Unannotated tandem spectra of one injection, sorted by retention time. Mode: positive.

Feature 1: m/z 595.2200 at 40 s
{"ions": [[146.0601,15],[188.0706,100],[189.0769,10],[205.0972,33],[206.1029,3],[463.1761,3],[595.2173,4]]}

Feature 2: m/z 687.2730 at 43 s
{"ions": [[146.0600,17],[188.0706,100],[189.0742,14],[205.0972,30],[206.1029,2]]}

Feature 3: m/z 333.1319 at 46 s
{"ions": [[70.0657,3],[72.0814,3],[74.0608,2],[84.0812,4],[86.0964,18],[91.0549,2],[99.0448,3],[102.0557,4],[130.0661,3],[132.0817,3],[137.0597,97],[138.0648,11],[149.0609,3],[159.0933,9],[167.0701,100],[168.0756,12],[175.0889,9],[191.0267,2],[201.0894,5],[221.0957,14],[288.1018,5],[317.1158,4]]}

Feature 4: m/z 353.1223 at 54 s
{"ions": [[53.9583,3],[84.0815,7],[85.0290,5],[110.0719,5],[114.0917,5],[116.0715,9],[120.0817,8],[139.0769,4],[143.0824,6],[161.0942,6],[166.0874,8],[183.1015,8],[353.1207,100]]}

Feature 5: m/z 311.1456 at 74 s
{"ions": [[69.0344,4],[70.0659,5],[81.0340,2],[84.0812,4],[85.0289,4],[91.0552,3],[95.0863,4],[97.0290,3],[97.0405,15],[99.0447,5],[110.0726,4],[111.0451,3],[121.0655,3],[125.0608,3],[137.0607,3],[151.0389,100],[179.8318,3],[246.0533,3],[248.9009,9],[254.8954,3],[266.9129,5],[288.9302,5]]}

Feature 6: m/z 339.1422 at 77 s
{"ions": [[52.9991,4],[53.9399,4],[69.0705,6],[70.0657,8],[70.1009,5],[84.0812,8],[85.0288,8],[116.0714,8],[117.1497,6],[242.7671,7],[243.0572,6],[303.0885,6],[309.3483,6],[315.8884,7],[336.1800,7],[339.1403,100]]}

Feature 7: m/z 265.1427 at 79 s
{"ions": [[95.0491,37],[105.0698,40],[109.0648,36],[119.0855,50],[121.0647,39],[135.0805,80],[145.1012,35],[147.0805,40],[159.0803,40],[159.1167,42],[161.0960,49],[165.0910,44],[173.0985,29],[173.1324,30],[175.0753,100],[175.1141,41],[187.1118,54],[201.1276,42],[203.1066,55],[217.1222,31],[229.1221,33],[247.1325,64]]}

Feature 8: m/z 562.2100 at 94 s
{"ions": [[167.0700,13],[185.0120,16],[187.0784,11],[197.0970,13],[201.0942,13],[219.1045,18],[225.0913,23],[231.1050,22],[249.1113,46],[259.0995,11],[269.0794,13],[293.1377,13],[301.1063,24],[319.1169,84],[320.1261,18],[329.1009,55],[330.1052,13],[337.1276,100],[338.1378,21],[349.1268,36],[365.1228,32],[367.1440,12]]}

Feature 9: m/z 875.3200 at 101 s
{"ions": [[53.9005,2],[57.9924,2],[85.0289,3],[97.0289,3],[132.0088,2],[143.0714,3],[185.0821,4],[261.2291,3],[271.1341,2],[336.8282,3],[397.1540,23],[497.8944,3],[501.1575,100],[502.1608,19],[516.9336,3]]}

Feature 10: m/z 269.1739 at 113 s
{"ions": [[81.0699,44],[93.0698,58],[95.0490,43],[95.0854,58],[107.0855,55],[109.0648,43],[109.1011,39],[123.0803,40],[133.1012,55],[135.0804,67],[145.1013,33],[149.0960,32],[151.1116,39],[173.0961,37],[173.1324,41],[179.1065,61],[191.1429,54],[193.1223,42],[215.1428,42],[233.1175,58],[233.1533,100],[251.1637,57]]}

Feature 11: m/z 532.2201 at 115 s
{"ions": [[89.0214,4],[143.0337,5],[187.0753,2],[231.0648,7],[237.0912,4],[253.1044,5],[255.1199,22],[265.0851,11],[275.0906,23],[276.0946,4],[293.0802,5],[297.1109,8],[301.0724,6],[319.1156,6],[325.1052,5],[337.1280,7],[342.1093,7],[343.1121,3],[473.1441,100],[474.1476,33],[475.1510,4],[532.2185,18]]}

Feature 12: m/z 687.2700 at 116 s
{"ions": [[70.0658,4],[84.0813,3],[116.0712,3],[151.0408,3],[181.0507,7],[249.1151,12],[250.1182,4],[301.0764,9],[402.4515,2],[409.1337,4],[409.1836,100],[410.1869,24],[411.2032,13],[450.9896,3],[540.3430,2],[627.4049,2]]}

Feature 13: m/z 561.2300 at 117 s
{"ions": [[70.0658,4],[84.0814,4],[86.0972,4],[116.0715,2],[129.1034,2],[167.0700,8],[181.0518,3],[219.1035,2],[265.1402,11],[281.1035,3],[281.1394,5],[282.1430,3],[283.0865,5],[283.1191,51],[283.1552,100],[284.1227,7],[284.1586,17],[285.1333,4],[301.0721,7]]}

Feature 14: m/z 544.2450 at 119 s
{"ions": [[127.0389,7],[131.0492,75],[132.0529,7],[137.0598,63],[147.0440,32],[149.0597,15],[151.0389,60],[151.0751,22],[161.0616,9],[162.0674,17],[163.0751,100],[164.0786,10],[167.0722,6],[169.0493,13],[175.0752,33],[179.0700,18],[193.0858,41],[194.0895,6],[205.0888,12],[299.1259,12],[317.1375,16],[447.3451,7]]}

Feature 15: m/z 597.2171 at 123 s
{"ions": [[70.0658,3],[102.0922,4],[107.0502,2],[167.0701,12],[181.0519,6],[218.0597,3],[219.1008,3],[221.0801,4],[233.0478,3],[233.0804,100],[234.0836,15],[263.0908,22],[264.0958,4],[417.1529,7]]}

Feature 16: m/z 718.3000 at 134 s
{"ions": [[159.0802,3],[187.0752,4],[205.0471,11],[233.1167,3],[249.1116,100],[250.1149,14]]}

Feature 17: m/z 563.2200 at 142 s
{"ions": [[70.0653,6],[73.0291,3],[85.0283,5],[86.0971,4],[107.0490,12],[135.0442,11],[137.0614,4],[140.0697,4],[149.0596,9],[157.0516,4],[167.0701,100],[168.0732,7],[181.0494,13],[181.0856,5],[205.0470,6],[217.0856,13],[231.1049,10],[323.1168,4],[383.1552,4],[385.1724,4],[447.3545,4],[487.1684,4]]}

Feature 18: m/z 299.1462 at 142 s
{"ions": [[71.0493,14],[81.0699,14],[93.0697,11],[95.0489,19],[97.0647,11],[99.0439,22],[107.0854,11],[109.1011,24],[111.0803,14],[125.0598,11],[125.0962,11],[127.1116,25],[135.0805,12],[137.0960,10],[151.1116,13],[153.0910,11],[155.1085,13],[183.1017,14],[195.1044,14],[263.1674,14],[265.1469,17],[299.1453,100]]}

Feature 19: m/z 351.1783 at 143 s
{"ions": [[81.0707,4],[95.0500,4],[95.0864,3],[99.0439,8],[99.0812,3],[107.0855,4],[109.0660,6],[123.0819,5],[125.0961,6],[135.0804,4],[137.0600,5],[149.0981,3],[151.0390,4],[151.0773,4],[153.0931,5],[181.0495,8],[197.1174,9],[215.1310,5],[317.1600,8],[333.1725,6],[335.1882,5],[351.1774,100]]}

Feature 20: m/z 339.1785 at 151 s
{"ions": [[85.0650,4],[89.0604,3],[93.0697,4],[95.0491,4],[95.0863,3],[99.0441,7],[107.0852,4],[109.0648,7],[111.0804,5],[123.0804,5],[125.0960,5],[127.0768,3],[135.0806,4],[137.0597,6],[149.0980,3],[153.0909,6],[165.0931,4],[181.0518,4],[261.0453,4],[267.1567,9],[321.1668,8],[339.1772,100]]}

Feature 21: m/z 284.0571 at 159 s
{"ions": [[71.0493,8],[85.0284,5],[90.9475,5],[93.0697,5],[95.0854,5],[97.0647,6],[99.0439,24],[109.0647,5],[123.0804,5],[125.0597,8],[137.0599,14],[165.0909,7],[179.0702,6],[183.1015,12],[187.0052,7],[209.1172,8],[225.0207,9],[243.0350,8],[245.0692,6],[253.0895,5],[261.0413,100],[262.0443,15]]}

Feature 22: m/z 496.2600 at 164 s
{"ions": [[95.0498,3],[107.0490,100],[108.0523,7],[109.0657,3],[121.0650,5],[123.0814,2],[125.0975,3],[133.0648,18],[137.0600,5],[147.0804,10],[151.0387,4],[153.0924,3],[161.0958,6],[167.0719,3],[181.0497,16],[187.1116,22],[188.1155,5],[281.1526,18],[282.1606,3],[299.1682,3],[447.3542,4],[496.2630,5]]}

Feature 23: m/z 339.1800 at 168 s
{"ions": [[81.0698,3],[95.0490,3],[95.0854,3],[97.0645,3],[99.0440,5],[107.0855,3],[109.0646,4],[111.0805,5],[123.0804,3],[125.0962,3],[126.0911,3],[127.0752,3],[135.0803,3],[136.0757,11],[137.0599,4],[149.0963,3],[153.0910,5],[164.0704,100],[165.0738,12],[182.0811,70],[183.0849,9],[339.1771,48]]}

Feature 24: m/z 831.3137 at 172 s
{"ions": [[69.0337,7],[73.0285,4],[97.0283,11],[115.0389,3],[124.0869,21],[149.0614,3],[156.0113,6],[159.0804,5],[167.0701,35],[168.0736,3],[181.0497,6],[181.0856,4],[187.0753,8],[204.0438,23],[205.0853,4],[209.0810,7],[219.1014,7],[249.1115,100],[250.1149,16],[258.1121,11],[279.0900,58],[280.0924,9]]}

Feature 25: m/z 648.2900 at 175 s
{"ions": [[121.0647,3],[140.0466,3],[155.0701,6],[167.0701,2],[181.0494,100],[182.0528,11],[182.0939,2],[191.0702,3],[197.0443,3],[199.0600,6],[207.0652,3],[209.0807,3],[210.0883,4],[217.1220,5],[225.0755,2],[235.1324,8],[253.1428,9],[325.0910,3],[343.1020,7],[375.1071,10]]}

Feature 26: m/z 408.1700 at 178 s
{"ions": [[95.0490,3],[99.0438,3],[107.0855,4],[109.0645,3],[123.0806,3],[125.0960,6],[135.0802,3],[149.0961,3],[167.0696,2],[181.0496,3],[251.1245,9],[271.0954,7],[281.0796,8],[309.1658,6],[313.1057,52],[314.1087,12],[355.1171,100],[356.1205,25],[357.1231,3],[373.1275,15],[374.1297,4],[391.2122,3]]}

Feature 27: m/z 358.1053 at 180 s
{"ions": [[71.0493,46],[85.0648,37],[93.0698,39],[95.0491,35],[95.0856,46],[97.0646,47],[99.0439,78],[107.0853,53],[109.0649,61],[111.0804,44],[123.0804,55],[125.0598,42],[125.0977,57],[135.0809,38],[137.0598,51],[139.0772,44],[149.0960,36],[151.0773,41],[153.0909,100],[165.0908,43],[183.1018,48],[305.1784,41]]}

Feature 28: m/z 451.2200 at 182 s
{"ions": [[83.0497,45],[93.0706,58],[95.0489,93],[95.0863,46],[99.0440,75],[107.0853,81],[109.0660,59],[119.0866,48],[123.0805,69],[125.0963,93],[127.0768,59],[135.0821,65],[137.0596,76],[139.0771,45],[149.0980,48],[153.0927,51],[155.0719,48],[165.0929,71],[167.0698,70],[181.0495,100],[183.1039,47],[432.3466,64]]}

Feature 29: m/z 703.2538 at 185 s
{"ions": [[81.0335,6],[83.0498,2],[95.0492,3],[137.0598,5],[140.0484,2],[151.0388,14],[155.0701,5],[163.0754,3],[169.0515,2],[181.0273,4],[181.0494,100],[182.0529,7],[189.0934,2],[199.0602,5],[219.1013,11],[325.0973,3],[343.1089,4]]}

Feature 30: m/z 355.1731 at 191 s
{"ions": [[81.0698,10],[93.0698,11],[95.0489,10],[95.0854,10],[99.0439,12],[107.0854,10],[109.0648,11],[111.0803,8],[123.0801,10],[125.0597,7],[125.0961,11],[127.0759,7],[135.0806,8],[137.0599,10],[139.0753,7],[149.0962,10],[151.0752,8],[153.0911,9],[165.0932,8],[201.0553,7],[321.1689,7],[355.1715,100]]}

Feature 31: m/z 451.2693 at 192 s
{"ions": [[81.0709,58],[85.0658,51],[93.0700,56],[95.0504,58],[95.0867,48],[97.0659,45],[99.0452,84],[107.0870,64],[109.0662,55],[111.0821,50],[121.1031,49],[123.0822,52],[125.0980,100],[127.0773,44],[135.0827,44],[151.0756,51],[153.0935,44],[163.1145,45],[165.0934,59],[167.0728,44],[335.1527,68],[433.2711,60]]}

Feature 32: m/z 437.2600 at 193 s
{"ions": [[89.0597,6],[93.0697,7],[95.0493,7],[95.0853,8],[97.0645,7],[99.0439,6],[107.0854,9],[109.0646,6],[111.0807,5],[121.1009,6],[123.0803,8],[125.0961,10],[127.0755,6],[133.0867,5],[133.1020,5],[135.0806,5],[139.0755,6],[141.0905,7],[153.0914,7],[167.0697,6],[189.1125,5],[437.2539,100]]}

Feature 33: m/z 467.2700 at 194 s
{"ions": [[81.0699,10],[93.0702,8],[95.0856,9],[97.0655,8],[99.0438,13],[107.0857,9],[109.0648,12],[123.0804,14],[125.0960,10],[135.0807,9],[141.0921,8],[151.0749,9],[165.0905,11],[179.1082,8],[181.0494,9],[211.0943,9],[225.1128,8],[251.1250,11],[253.1047,11],[309.1664,11],[351.1782,14],[467.2662,100]]}

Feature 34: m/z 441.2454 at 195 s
{"ions": [[59.0494,51],[81.0699,63],[83.0491,54],[85.0648,58],[93.0697,58],[95.0489,68],[95.0855,72],[99.0439,100],[107.0855,77],[109.0647,96],[111.0817,68],[123.0804,75],[125.0961,75],[127.0767,49],[135.0806,73],[139.0753,54],[149.0961,77],[151.0758,51],[153.0912,62],[155.1064,53],[165.0914,57],[179.1069,52]]}

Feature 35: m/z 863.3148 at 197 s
{"ions": [[69.0342,5],[79.0549,4],[81.0335,8],[83.0497,4],[97.0293,4],[105.0708,4],[107.0501,4],[131.0871,4],[156.0133,8],[156.0766,13],[159.0823,5],[167.0701,17],[181.0516,4],[187.0753,6],[205.0468,8],[209.0841,4],[219.1016,7],[249.0751,4],[249.1116,100],[250.1149,15],[311.0797,61],[312.0828,8]]}

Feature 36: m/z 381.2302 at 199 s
{"ions": [[59.0495,14],[71.0493,13],[81.0700,16],[93.0698,16],[95.0500,18],[95.0854,22],[97.0647,14],[99.0439,35],[107.0854,22],[109.0651,18],[111.0805,17],[123.0804,21],[125.0961,17],[133.1010,15],[135.0806,12],[149.0964,15],[151.0752,12],[153.0908,19],[155.1067,12],[165.0905,13],[365.1929,12],[381.2312,100]]}

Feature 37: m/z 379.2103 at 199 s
{"ions": [[81.0706,14],[83.0499,11],[85.0647,11],[93.0697,16],[95.0491,15],[95.0853,17],[97.0646,11],[99.0449,17],[107.0866,16],[109.0649,15],[109.1012,13],[111.0803,14],[121.1011,11],[123.0803,13],[125.0961,23],[127.0769,11],[133.1013,13],[137.0597,10],[149.0979,13],[153.0910,15],[209.1169,11],[379.2155,100]]}

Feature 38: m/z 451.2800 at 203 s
{"ions": [[81.0700,6],[93.0700,6],[95.0865,10],[99.0451,12],[107.0869,8],[109.0661,10],[123.0821,10],[125.0978,11],[127.0771,7],[153.0912,7],[165.0930,11],[183.1047,7],[191.1081,12],[223.1361,6],[251.1303,6],[295.1520,7],[335.1498,7],[335.1892,17],[336.1927,6],[393.2267,9],[433.2684,6],[451.2772,100]]}

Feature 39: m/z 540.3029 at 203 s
{"ions": [[89.0596,50],[93.0707,40],[95.0491,49],[97.1022,41],[99.0440,46],[107.0854,64],[109.0658,35],[109.1013,53],[119.0870,41],[121.1024,42],[123.0805,45],[125.0960,88],[127.1117,47],[133.1028,40],[135.0804,46],[137.0613,40],[143.1085,39],[149.0979,42],[153.0912,46],[163.1117,44],[227.1310,100],[245.1417,57]]}

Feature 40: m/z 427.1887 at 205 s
{"ions": [[59.0496,63],[93.0698,53],[95.0491,53],[95.0863,43],[97.0658,43],[99.0440,73],[107.0854,60],[109.0661,50],[109.1013,44],[111.0805,47],[123.0819,47],[125.0960,100],[127.0754,52],[135.0805,50],[139.0754,60],[149.0981,46],[153.0930,43],[165.0933,66],[243.1079,97],[259.0845,80],[261.1177,87],[397.1803,58]]}

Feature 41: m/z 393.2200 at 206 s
{"ions": [[59.0495,56],[81.0698,52],[85.0647,41],[93.0697,49],[95.0500,54],[95.0853,62],[97.0649,40],[99.0450,57],[107.0866,62],[109.0648,57],[119.0858,48],[121.1012,43],[123.0803,78],[125.0613,39],[125.0961,100],[127.0755,39],[133.1011,45],[135.0804,47],[149.0233,59],[153.0912,40],[161.0959,39],[165.0931,39]]}

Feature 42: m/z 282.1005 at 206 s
{"ions": [[71.0493,3],[81.0700,3],[93.0708,3],[95.0853,4],[99.0438,3],[107.0489,3],[125.0975,3],[127.1116,6],[155.1064,4],[171.0326,4],[177.0910,3],[189.0434,3],[209.0483,3],[227.0587,18],[241.0783,7],[245.0689,10],[259.0468,4],[259.0590,5],[259.0845,100],[260.0879,13],[277.0947,33],[278.0986,4]]}

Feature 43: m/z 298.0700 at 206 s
{"ions": [[72.9372,3],[81.0699,3],[90.9476,3],[95.0854,3],[107.0490,91],[127.1118,3],[128.9628,3],[133.0647,4],[174.9902,5],[187.0051,9],[189.0054,5],[225.0205,9],[243.0306,6],[257.0462,14],[259.0845,7],[261.0412,54],[262.0441,8],[275.0568,100],[276.0596,17],[277.0571,12],[277.0938,3],[298.0731,3]]}

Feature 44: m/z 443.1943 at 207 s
{"ions": [[99.0439,2],[227.0588,8],[241.0736,7],[245.0690,6],[259.0846,100],[260.0879,12],[277.0948,34],[278.0980,4],[282.0998,2],[443.1951,18]]}

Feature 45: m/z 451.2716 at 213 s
{"ions": [[81.0699,8],[85.0648,8],[93.0698,10],[95.0855,12],[99.0439,17],[107.0855,8],[109.0647,9],[111.0806,8],[121.1011,8],[123.0806,15],[125.0961,15],[149.0959,10],[153.0908,9],[165.0909,10],[183.1022,12],[191.1055,8],[225.1094,13],[249.1464,8],[251.1248,9],[335.1821,22],[393.2245,15],[451.2743,100]]}

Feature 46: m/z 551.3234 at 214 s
{"ions": [[85.0655,16],[93.0706,20],[95.0500,19],[95.0862,17],[97.0657,17],[99.0439,25],[104.1078,16],[107.0855,30],[109.0650,21],[109.1022,15],[123.0805,23],[125.0962,38],[135.0820,18],[137.0596,23],[149.0977,18],[151.0768,17],[153.0925,18],[165.0925,19],[167.0703,26],[184.0758,15],[227.1302,18],[551.3248,100]]}

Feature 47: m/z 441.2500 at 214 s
{"ions": [[59.0496,20],[81.0698,17],[93.0699,18],[95.0492,19],[95.0854,18],[99.0440,30],[107.0856,19],[109.0647,16],[111.0803,20],[121.1009,13],[123.0802,19],[125.0597,13],[125.0961,31],[127.0754,16],[133.1011,15],[135.0803,15],[143.1063,12],[153.0912,20],[165.0908,18],[167.1063,14],[183.1013,14],[441.2495,100]]}

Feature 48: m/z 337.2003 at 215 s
{"ions": [[81.0698,27],[85.0647,17],[93.0698,26],[95.0855,43],[97.0645,16],[99.0439,28],[99.0814,18],[107.0853,30],[109.0648,28],[109.1012,16],[119.0868,20],[123.0819,28],[125.0613,17],[125.0975,20],[135.0821,23],[149.0980,24],[151.0751,16],[153.0908,17],[165.0911,19],[303.1630,27],[321.1736,21],[337.2039,100]]}

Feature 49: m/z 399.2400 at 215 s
{"ions": [[71.0493,32],[81.0701,30],[93.0699,28],[95.0854,36],[97.0648,24],[99.0440,61],[107.0854,42],[109.0648,30],[111.0802,30],[121.1026,25],[123.0804,32],[125.0960,44],[135.0803,25],[137.0963,26],[149.0959,32],[165.0909,28],[167.0702,41],[167.1066,27],[183.1016,27],[200.1286,26],[330.1081,30],[399.2422,100]]}

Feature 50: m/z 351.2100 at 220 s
{"ions": [[81.0700,49],[93.0697,60],[95.0853,60],[99.0439,87],[107.0854,62],[109.0646,48],[109.1012,44],[111.0804,44],[119.0856,50],[121.1011,51],[123.0803,59],[125.0598,45],[125.0962,97],[133.1014,43],[135.0803,47],[147.1167,45],[149.0980,53],[165.0909,44],[167.1066,47],[183.1040,56],[209.1171,100],[333.2109,65]]}

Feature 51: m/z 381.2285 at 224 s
{"ions": [[71.0499,8],[81.0699,12],[93.0699,14],[95.0490,8],[95.0854,16],[97.0646,9],[99.0440,17],[99.0803,8],[107.0854,17],[109.0648,12],[109.1011,12],[111.0805,10],[123.0803,14],[125.0960,14],[127.1118,11],[133.1013,13],[135.0805,9],[149.0980,8],[153.0930,9],[302.1741,8],[362.2878,14],[381.2313,100]]}

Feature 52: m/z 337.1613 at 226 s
{"ions": [[67.0545,49],[81.0700,100],[85.0650,48],[93.0697,83],[95.0491,55],[95.0854,90],[97.0647,47],[99.0439,70],[99.0805,65],[107.0853,75],[109.0647,67],[111.0804,47],[119.0856,61],[121.1012,57],[123.0805,77],[125.0962,77],[135.0823,66],[149.0963,71],[151.0753,50],[153.0911,68],[165.0931,60],[319.1942,48]]}

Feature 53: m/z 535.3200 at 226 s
{"ions": [[71.0494,54],[81.0700,55],[83.0492,46],[93.0699,62],[95.0490,57],[95.0853,65],[99.0439,77],[107.0854,76],[109.0659,49],[109.1023,54],[111.0815,45],[119.0853,49],[121.1011,47],[123.0803,66],[125.0960,100],[135.0806,51],[137.0599,78],[143.1069,49],[149.0962,50],[153.0909,49],[163.1137,50],[165.0908,65]]}

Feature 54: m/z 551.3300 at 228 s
{"ions": [[81.0707,26],[85.0656,26],[89.0596,48],[93.0698,34],[95.0492,28],[95.0854,28],[99.0439,31],[107.0854,35],[109.0649,32],[121.1026,32],[123.0804,34],[125.0964,56],[135.0810,27],[137.0598,33],[149.0963,31],[163.1137,26],[184.0760,27],[227.1314,26],[309.1706,24],[335.1878,25],[447.3553,25],[551.3219,100]]}

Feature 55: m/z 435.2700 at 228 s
{"ions": [[81.0699,54],[93.0707,53],[95.0490,56],[95.0854,79],[97.0647,56],[99.0449,66],[107.0855,70],[109.0648,66],[109.1011,68],[111.0803,51],[119.0857,49],[123.0804,83],[125.0976,100],[133.1013,62],[141.0912,49],[151.0754,64],[151.1136,51],[153.0910,66],[165.0909,46],[167.0703,78],[193.1223,58],[291.1942,52]]}

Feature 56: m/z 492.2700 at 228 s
{"ions": [[59.0495,39],[81.0707,54],[85.0656,40],[93.0698,41],[95.0500,47],[95.0853,44],[99.0441,50],[107.0855,73],[109.0647,49],[123.0803,50],[125.0961,100],[133.1011,64],[135.0803,40],[149.0961,40],[163.1137,44],[165.0909,43],[167.1064,48],[213.1152,87],[227.1312,96],[245.1419,41],[439.2412,45],[492.2764,45]]}

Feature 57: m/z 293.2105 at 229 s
{"ions": [[67.0545,60],[71.0857,54],[81.0699,74],[93.0698,75],[95.0491,48],[95.0854,100],[97.1011,52],[99.0804,60],[105.0698,51],[107.0855,81],[109.1012,74],[119.0856,64],[121.1011,60],[123.0805,61],[125.0961,86],[127.1118,47],[133.1013,53],[145.1013,49],[147.1168,62],[151.1116,76],[275.2042,77],[277.2196,63]]}

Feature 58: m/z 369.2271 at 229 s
{"ions": [[81.0700,29],[85.0647,17],[93.0698,24],[95.0855,25],[99.0439,22],[99.0803,23],[101.0595,18],[107.0856,25],[109.0647,17],[109.1011,25],[111.0806,22],[119.0855,19],[121.1011,21],[123.0805,22],[125.0961,25],[133.1013,18],[149.0979,20],[209.1171,41],[335.1839,17],[351.2211,19],[353.1957,18],[369.2312,100]]}

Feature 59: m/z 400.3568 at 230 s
{"ions": [[59.0495,4],[71.0493,3],[81.0698,5],[83.0491,4],[83.0863,3],[93.0698,5],[95.0489,3],[95.0854,6],[97.0647,3],[97.1012,3],[99.0440,6],[107.0855,5],[109.0648,3],[109.1012,4],[111.0804,4],[121.1012,5],[123.0803,5],[125.0960,7],[147.1172,3],[149.0961,3],[165.0907,4],[400.3570,100]]}

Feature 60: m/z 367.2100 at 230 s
{"ions": [[71.0857,17],[81.0699,24],[93.0698,21],[95.0492,16],[95.0855,28],[99.0439,28],[99.0804,19],[105.0699,15],[107.0854,33],[109.0647,19],[109.1012,18],[119.0856,15],[121.1012,20],[123.0803,22],[125.0961,23],[133.1012,19],[135.0805,16],[149.0980,18],[153.0911,15],[163.1114,16],[275.2042,16],[367.2152,100]]}

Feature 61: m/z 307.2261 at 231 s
{"ions": [[81.0699,86],[93.0698,73],[95.0491,65],[95.0855,100],[99.0439,95],[105.0700,56],[107.0855,70],[109.0647,51],[109.1012,63],[111.0805,50],[119.0857,58],[121.1011,51],[123.0806,68],[125.0961,74],[135.0805,51],[137.0963,66],[149.0961,56],[151.1119,72],[222.1853,52],[245.0695,91],[275.2002,71],[291.1996,84]]}

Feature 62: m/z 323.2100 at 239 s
{"ions": [[67.0545,53],[81.0699,89],[93.0698,88],[95.0489,55],[95.0854,100],[99.0804,57],[105.0698,53],[107.0855,90],[109.0649,57],[109.1011,59],[111.0804,54],[121.1011,59],[123.0803,74],[125.0961,86],[133.1028,52],[135.0820,67],[145.1011,53],[149.0959,59],[153.0909,69],[260.0330,81],[289.1835,65],[305.2147,62]]}

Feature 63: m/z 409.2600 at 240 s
{"ions": [[71.0493,21],[81.0700,28],[83.0491,24],[93.0698,27],[95.0490,27],[95.0854,31],[97.0646,22],[99.0440,40],[107.0854,33],[109.0647,32],[109.1011,24],[111.0803,21],[121.1014,25],[123.0804,31],[125.0961,46],[127.1120,22],[135.0805,23],[137.0961,26],[149.0962,27],[153.0928,22],[165.0906,25],[409.2643,100]]}

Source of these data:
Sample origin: Homo sapiens
Mass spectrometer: Q Exactive
Preparation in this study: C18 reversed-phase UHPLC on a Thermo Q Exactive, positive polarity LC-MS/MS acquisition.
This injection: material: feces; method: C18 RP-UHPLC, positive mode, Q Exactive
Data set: ONR HumanStudy
Repository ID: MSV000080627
